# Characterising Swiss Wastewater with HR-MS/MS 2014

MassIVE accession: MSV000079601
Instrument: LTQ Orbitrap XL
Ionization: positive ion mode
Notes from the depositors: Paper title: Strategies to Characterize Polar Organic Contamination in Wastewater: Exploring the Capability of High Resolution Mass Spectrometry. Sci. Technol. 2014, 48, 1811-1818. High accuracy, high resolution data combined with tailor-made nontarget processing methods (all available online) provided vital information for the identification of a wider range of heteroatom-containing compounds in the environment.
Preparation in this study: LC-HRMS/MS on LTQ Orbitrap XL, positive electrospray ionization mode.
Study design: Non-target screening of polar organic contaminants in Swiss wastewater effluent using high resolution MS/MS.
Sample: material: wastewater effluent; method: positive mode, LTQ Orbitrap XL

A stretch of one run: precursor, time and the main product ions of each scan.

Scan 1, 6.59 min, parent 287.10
272.238 5
270.089 4
268.956 100
259.033 13
256.950 7
255.071 4
251.215 7
244.970 8
243.044 11
241.078 33
229.011 44
227.001 12
224.754 6
222.838 8
217.033 6
215.031 10
212.924 5
201.960 41
201.012 5
186.901 5
173.148 4
119.923 25

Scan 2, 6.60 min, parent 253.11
235.946 7
235.002 100
225.023 3
220.971 6
216.973 12
209.922 9
206.968 7
205.042 3
196.940 4
189.048 3
178.950 2
177.028 14
167.033 6

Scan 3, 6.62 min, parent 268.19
250.896 29
250.003 100
240.121 7
237.888 4
236.876 64
232.086 3
226.132 6
221.964 22
210.012 4
209.021 13
208.046 3
205.927 8
203.907 4
191.003 2
189.996 9
189.096 6
188.012 3
117.034 3
115.935 5

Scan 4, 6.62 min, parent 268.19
250.075 27
237.040 100
227.057 94
209.048 40
205.192 27
191.097 36
182.945 22
178.057 22
146.035 24
146.008 22
124.961 24
98.868 22
92.016 22
87.960 24
74.031 30
62.905 20
53.901 22

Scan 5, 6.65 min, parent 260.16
242.913 70
241.945 100
232.008 9
228.029 11
224.915 24
217.987 26
217.132 4
216.001 7
214.012 15
207.034 4
203.909 7
200.967 7
199.896 5
187.894 4
186.040 8
182.939 45
172.091 5
157.026 15
154.910 4
141.070 5
115.897 37
97.877 9

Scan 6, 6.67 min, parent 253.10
235.813 11
234.965 100
220.961 4
216.999 10
210.980 2
209.919 67
207.997 5
206.995 4
205.010 4
196.957 2
189.054 2
179.011 3
177.005 14
167.031 5

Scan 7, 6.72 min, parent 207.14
191.906 5
189.913 13
188.938 100
178.938 30
175.055 23
170.915 13
165.001 22
163.045 4
161.023 15
150.952 44
148.969 14
147.018 17
144.985 9
138.990 16
136.878 28
133.037 13
131.882 20
130.992 10
128.965 53
100.937 4
90.948 5
68.920 4

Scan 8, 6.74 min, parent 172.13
154.913 10
153.955 100
139.853 22
137.125 3
135.856 3
127.846 2
126.014 5
110.928 2
108.908 13
85.965 2
84.955 5

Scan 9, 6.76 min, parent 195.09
179.918 8
178.079 6
177.034 92
167.047 64
165.075 6
162.939 12
158.881 8
152.899 9
150.992 13
148.909 40
147.086 3
138.962 2
137.893 100
134.877 20
133.039 17
124.840 5
122.953 8
120.988 5
108.982 13
106.997 12
88.963 24

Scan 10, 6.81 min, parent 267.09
243.250 5
228.781 5
206.060 100
196.075 25
175.111 7
153.054 21
151.107 4
151.073 5
117.058 4
98.984 5
89.932 5
85.986 6
61.966 5
57.026 4
53.071 5

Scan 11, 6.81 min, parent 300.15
284.981 18
282.805 12
281.954 100
271.988 25
268.142 11
264.062 7
258.026 13
256.059 18
255.080 10
254.033 29
244.061 17
240.905 7
240.145 14
228.922 5
228.118 5
224.047 5
216.822 8
215.037 6
187.934 10
187.010 5
155.930 4
146.176 4

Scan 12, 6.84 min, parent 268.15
250.986 48
249.973 100
240.028 6
238.034 3
236.892 57
235.964 5
233.105 16
231.968 7
225.953 3
224.985 5
223.911 6
221.984 13
209.964 3
209.027 8
207.979 8
206.972 8
206.010 5
193.927 3
190.983 6
179.948 3
116.022 3
101.950 3

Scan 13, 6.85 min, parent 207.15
189.034 9
178.895 23
174.899 13
171.061 16
164.982 3
160.997 2
151.104 3
149.027 4
136.904 29
131.893 29
128.977 100
100.913 5
97.030 2

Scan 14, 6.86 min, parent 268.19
250.937 53
250.012 100
239.944 5
236.913 34
236.097 5
233.053 9
232.095 2
226.131 5
225.088 4
224.115 3
221.954 9
210.061 3
208.990 7
208.014 5
207.023 7
206.055 7
205.064 3
194.038 2
191.015 5
184.009 3
116.009 4
101.946 4

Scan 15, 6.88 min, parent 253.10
235.965 20
234.962 73
224.990 7
220.992 4
216.979 10
210.841 2
210.014 100
208.918 2
207.909 6
206.989 5
196.985 6
194.903 2
193.094 3
188.970 5
177.026 6
174.975 3
167.051 3

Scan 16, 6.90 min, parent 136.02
136.021 100
128.676 6
128.586 6
116.648 6
110.713 5
109.010 30
98.188 5
91.054 11
83.415 6
79.204 5
75.458 6
71.583 6
58.551 5
54.330 5
51.774 7

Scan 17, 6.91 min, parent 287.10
270.017 11
268.980 100
259.090 20
251.191 9
244.971 14
243.087 9
240.971 32
239.092 5
229.050 8
227.023 17
224.852 10
222.933 5
214.907 9
212.958 7
209.120 6
201.957 74
199.080 8
189.028 6
186.875 6
183.940 9
176.997 8
163.065 5

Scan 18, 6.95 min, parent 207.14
188.923 13
178.898 25
174.871 16
170.992 21
165.035 7
161.158 3
150.889 10
148.955 3
146.943 3
139.084 2
136.866 27
133.004 3
131.824 24
128.924 100
103.858 3
101.069 4
96.954 2
68.983 3

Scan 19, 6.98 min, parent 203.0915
187.979 2
185.050 12
175.092 9
170.851 3
161.131 9
159.024 5
156.911 100
146.916 10
145.028 4
143.079 3
132.881 2
118.867 3

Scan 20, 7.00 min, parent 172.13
156.961 2
155.105 13
153.997 72
143.977 27
139.836 100
137.111 9
136.031 2
129.978 14
127.918 21
126.015 12
113.987 6
109.008 14
89.897 12
89.046 13
87.923 17
85.901 4
85.042 11
83.983 4
71.994 4
69.973 5

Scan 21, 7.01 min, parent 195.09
176.886 100
167.027 22
162.926 2
158.998 2
153.002 8
152.033 4
150.919 6
148.884 27
138.923 2
137.880 37
134.906 8
133.003 15
124.908 4
122.987 2
120.940 3
111.004 22
109.949 25
106.964 3
89.061 22

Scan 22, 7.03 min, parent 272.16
256.900 5
253.982 76
243.961 21
235.875 5
230.119 9
229.004 15
228.135 3
226.060 13
215.908 6
214.055 3
212.061 7
198.041 3
183.010 10
172.075 5
166.940 62
165.976 11
160.052 48
158.006 100
141.959 33
124.006 3
114.965 7
87.936 10

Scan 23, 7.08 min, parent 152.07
134.961 62
133.980 19
124.029 7
123.155 4
119.995 100
110.044 9
103.879 3
95.910 3
92.975 7
90.959 2

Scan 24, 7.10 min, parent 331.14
316.126 2
313.865 2
313.060 41
303.150 8
295.146 5
287.022 2
285.026 11
277.095 7
275.003 4
273.070 100
271.009 5
267.133 8
260.866 3
259.106 4
257.040 5
255.268 2
230.845 2
229.105 3
214.934 2
203.168 4
187.011 2
170.922 2

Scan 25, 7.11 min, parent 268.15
250.966 34
249.972 100
240.023 13
236.022 5
233.074 14
231.913 6
224.162 4
223.037 6
221.949 16
218.012 3
212.022 7
208.104 6
204.028 5
193.926 5
190.967 10
189.912 5
178.996 4
175.944 3
166.065 3
149.013 5
115.955 6
101.952 4

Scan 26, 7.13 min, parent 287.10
271.965 3
270.069 8
268.942 100
258.918 14
258.097 5
256.832 3
251.206 8
245.146 11
243.022 10
240.962 24
230.907 12
229.159 5
226.998 13
224.912 20
223.051 10
215.030 9
211.087 3
202.046 6
186.877 13
172.977 5
126.086 3
124.964 4

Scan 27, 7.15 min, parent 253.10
235.877 16
234.969 100
224.986 2
220.965 3
217.971 2
216.947 17
211.076 2
209.898 48
209.137 5
206.954 23
196.900 6
193.075 5
188.982 8
178.959 24
177.095 6
174.996 5
167.048 3
137.020 4

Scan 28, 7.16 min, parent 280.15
263.106 12
261.977 100
252.102 16
248.099 11
245.055 3
243.905 5
238.106 6
234.846 6
233.996 18
224.980 3
223.010 4
221.113 5
220.094 14
218.892 3
216.069 3
206.116 2
204.888 3
204.073 3
198.181 4
193.993 4
182.045 4
150.983 3

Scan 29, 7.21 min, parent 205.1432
192.060 8
188.986 100
178.960 41
175.077 13
170.972 16
165.015 21
160.939 28
150.966 66
148.870 20
147.103 29
145.068 26
139.002 11
137.009 17
132.938 35
130.958 10
128.996 50
122.856 10
106.942 7
104.976 7
100.976 11
88.880 14
72.985 12

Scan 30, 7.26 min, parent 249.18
233.959 13
232.036 5
231.010 100
220.887 48
217.042 6
213.070 9
206.925 18
205.765 5
205.155 10
203.133 24
193.055 13
190.892 14
189.063 26
187.041 7
184.796 8
177.112 23
170.982 8
168.134 10
161.104 8
152.995 7
123.134 8
109.072 6

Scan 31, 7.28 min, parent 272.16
257.122 11
255.103 15
253.957 100
244.018 76
236.025 8
230.007 15
228.025 21
225.875 36
215.998 10
212.002 6
210.926 6
210.025 11
209.007 27
201.940 6
190.896 5
183.004 24
173.014 6
166.999 81
156.913 6
152.900 19
112.074 5
87.867 20

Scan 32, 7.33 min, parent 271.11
254.009 8
252.949 51
243.009 5
235.006 4
226.997 2
225.016 100
208.958 42

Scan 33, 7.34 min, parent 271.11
253.071 6
225.102 100
224.070 6
213.973 3
209.083 53
208.075 9
207.068 4
198.816 3
180.080 5
146.059 3
103.088 3
81.948 2
55.922 2

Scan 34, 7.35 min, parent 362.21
344.934 38
344.107 100
334.092 4
330.040 2
327.013 6
326.088 49
316.046 7
308.152 5
284.301 2
177.999 2

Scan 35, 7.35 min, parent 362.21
344.241 29
327.125 10
326.232 100
309.121 8
308.222 12
297.187 5
215.788 6
160.095 5
146.063 6
108.108 5
62.911 6
54.079 5

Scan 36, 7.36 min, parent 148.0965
132.900 11
131.900 100
122.833 2
121.980 13
120.967 4
107.943 21
106.984 12
105.073 10
81.930 5

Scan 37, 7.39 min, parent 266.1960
252.905 4
250.945 62
250.081 100
248.250 5
239.958 12
236.102 6
233.006 22
232.171 20
226.082 9
224.124 4
221.983 21
219.222 4
212.037 4
208.109 6
206.112 5
203.994 6
191.102 6
176.941 5
175.181 4
169.923 4
162.051 4
154.075 6

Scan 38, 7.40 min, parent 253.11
236.092 9
234.959 100
224.905 7
223.040 3
221.023 4
217.060 11
210.950 9
209.967 5
209.005 18
207.904 3
206.991 17
196.956 14
192.996 8
189.007 3
179.029 4
177.057 6
170.874 6
166.977 3
159.069 4
157.038 3
152.892 3
136.075 3

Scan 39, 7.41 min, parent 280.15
265.098 6
262.997 27
262.031 100
252.002 25
248.051 24
244.103 9
238.126 7
235.032 4
233.944 46
224.142 5
210.237 6
208.086 4
195.864 5
195.101 11
194.099 5
192.080 6
189.080 5
178.025 7
177.073 5
165.930 9
164.168 9
148.135 4

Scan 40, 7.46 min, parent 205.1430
191.882 7
189.984 3
188.986 100
179.057 22
175.088 6
170.910 8
164.993 18
163.073 4
161.074 13
150.933 33
148.892 20
146.941 16
145.018 9
142.977 8
139.005 3
137.049 4
132.867 21
131.940 9
130.877 9
128.959 11
119.022 3
88.970 5

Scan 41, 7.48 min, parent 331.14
316.265 100
313.106 83
303.067 18
299.081 11
295.064 28
287.861 8
285.911 8
285.041 18
274.974 10
273.087 34
272.100 18
271.117 17
267.119 13
257.058 10
255.201 11
252.993 16
248.994 8
242.815 11
239.235 10
235.183 14
215.113 10
203.167 8

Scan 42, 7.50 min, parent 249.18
234.062 9
231.865 29
231.001 100
221.001 24
217.034 7
213.057 4
207.036 7
202.910 10
199.945 3
191.034 5
188.978 15
184.936 6
175.948 5
175.114 10
163.155 2
146.990 3

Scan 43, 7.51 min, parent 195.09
180.061 4
176.957 82
167.084 32
164.106 4
162.955 10
159.115 3
153.990 6
152.993 11
150.865 15
149.037 27
139.051 7
137.871 100
136.878 10
135.053 13
133.135 15
125.042 4
121.103 6
110.027 5
106.972 4
97.023 2
88.946 22
83.996 3

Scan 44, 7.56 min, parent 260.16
244.955 4
243.024 8
241.999 100
232.982 7
232.129 13
231.054 2
228.028 3
218.109 96
217.098 3
216.158 3
214.094 26
212.949 2
201.160 4
200.024 9
190.007 3
182.932 3
160.939 2
158.052 4
148.013 3
121.937 9
97.893 2
85.919 4

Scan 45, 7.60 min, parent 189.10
174.028 8
172.082 4
170.942 100
161.017 67
159.080 3
156.922 9
147.009 26
145.900 4
145.048 25
143.085 30
132.975 22
130.980 14
130.158 4
128.941 2
115.029 4
112.849 3
107.039 3
104.861 3
98.991 3
83.087 4
80.990 3
68.962 2

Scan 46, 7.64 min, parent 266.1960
253.064 13
250.923 42
250.037 100
240.187 23
239.151 4
238.073 4
236.014 7
233.139 7
232.004 4
226.071 7
225.004 4
222.059 20
208.195 4
200.128 6
192.918 11
191.138 9
184.878 3
175.992 4
166.164 5
135.982 4
131.923 4
116.002 7

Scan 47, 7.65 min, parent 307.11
292.125 7
289.003 94
279.090 18
268.158 5
263.101 21
261.116 29
259.995 8
250.964 10
249.107 100
247.010 15
245.063 17
235.020 10
230.875 4
228.970 5
225.125 12
221.151 5
204.969 8
196.881 7
180.949 5
175.963 6
164.857 63
146.855 7

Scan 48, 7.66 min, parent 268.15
253.096 11
251.085 52
250.077 100
240.109 29
239.269 7
235.827 5
232.013 7
225.977 10
222.083 24
210.042 5
208.014 8
206.831 5
204.080 6
199.981 8
197.893 5
197.051 6
194.068 5
193.070 18
183.941 5
176.052 5
161.859 5
101.882 6

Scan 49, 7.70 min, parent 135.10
117.037 22
107.086 100
92.979 39
73.000 5
59.000 6

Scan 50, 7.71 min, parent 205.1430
191.976 11
189.894 7
188.957 100
178.956 29
177.134 14
175.015 8
171.075 6
164.935 15
163.060 7
161.040 16
151.053 37
148.988 14
147.049 8
145.019 9
143.041 5
138.996 5
136.904 7
133.009 19
128.999 13
108.941 4
104.934 13
88.874 16

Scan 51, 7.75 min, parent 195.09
179.924 8
176.943 100
168.013 11
166.961 36
166.127 3
165.012 7
159.042 5
154.866 3
152.928 52
150.981 12
148.929 21
138.914 21
137.902 100
134.970 25
133.031 47
123.990 5
105.031 3
100.890 4

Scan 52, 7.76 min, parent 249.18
234.123 5
231.933 11
231.006 100
220.950 7
218.868 3
213.173 10
207.081 7
203.043 15
201.067 9
193.020 3
191.187 5
189.067 9
186.899 2
167.971 6
160.917 2
159.159 2
148.877 2
146.948 6
138.091 2

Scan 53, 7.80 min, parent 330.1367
316.064 9
313.084 100
303.176 10
295.135 48
287.020 9
285.165 16
277.070 23
273.068 11
271.017 14
266.963 19
253.124 20
250.986 18
249.105 9
239.058 17
235.049 11
221.006 9
212.976 18
187.009 10
160.941 18
146.923 80
144.909 10
130.849 9

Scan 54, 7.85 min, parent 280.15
271.154 5
265.191 10
262.963 54
262.021 100
252.177 19
247.909 22
245.150 13
244.018 8
236.191 7
234.107 24
231.064 4
223.965 8
217.972 8
216.131 28
211.944 13
210.087 5
206.046 8
196.132 4
192.059 12
181.165 5
178.091 6
134.058 8

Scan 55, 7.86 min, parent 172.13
157.070 13
155.081 19
153.899 100
144.124 11
129.167 3
128.036 41
124.083 2
116.121 30
115.082 19
109.085 12
98.076 12
90.112 11
88.926 27
71.921 23
69.917 3

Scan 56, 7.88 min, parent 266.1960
253.179 3
250.947 76
250.058 100
240.053 12
236.003 15
232.891 20
232.055 20
225.982 5
224.207 4
222.115 17
208.061 8
206.173 5
204.026 7
193.935 10
192.978 3
190.966 4
190.029 4
186.167 3
177.969 3
176.982 3
116.123 4
101.850 54

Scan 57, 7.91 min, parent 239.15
223.837 20
222.875 5
221.832 8
221.100 100
211.137 48
208.913 8
208.223 4
204.866 6
197.195 25
196.061 35
194.927 55
194.136 19
193.030 25
183.098 23
178.940 20
161.112 27
156.944 5
156.049 4
155.135 4
142.943 5
123.117 7
78.088 9

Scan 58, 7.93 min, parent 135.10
119.083 4
107.000 100
91.039 6
89.870 23
59.000 3

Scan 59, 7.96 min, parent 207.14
191.997 19
189.006 100
178.927 33
175.102 11
171.021 11
164.978 29
163.969 6
163.065 21
160.939 35
158.953 21
150.950 38
148.807 8
147.006 22
145.049 15
142.991 5
136.999 11
132.975 25
130.891 14
129.085 20
109.105 8
101.115 8
88.941 12

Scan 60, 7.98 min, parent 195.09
177.866 4
176.971 85
167.120 17
164.949 2
159.150 5
153.066 22
152.041 6
150.940 5
149.010 32
138.891 9
137.994 100
135.076 10
132.964 29
121.885 7
118.994 5
106.928 5
92.905 3
88.943 32
84.872 2
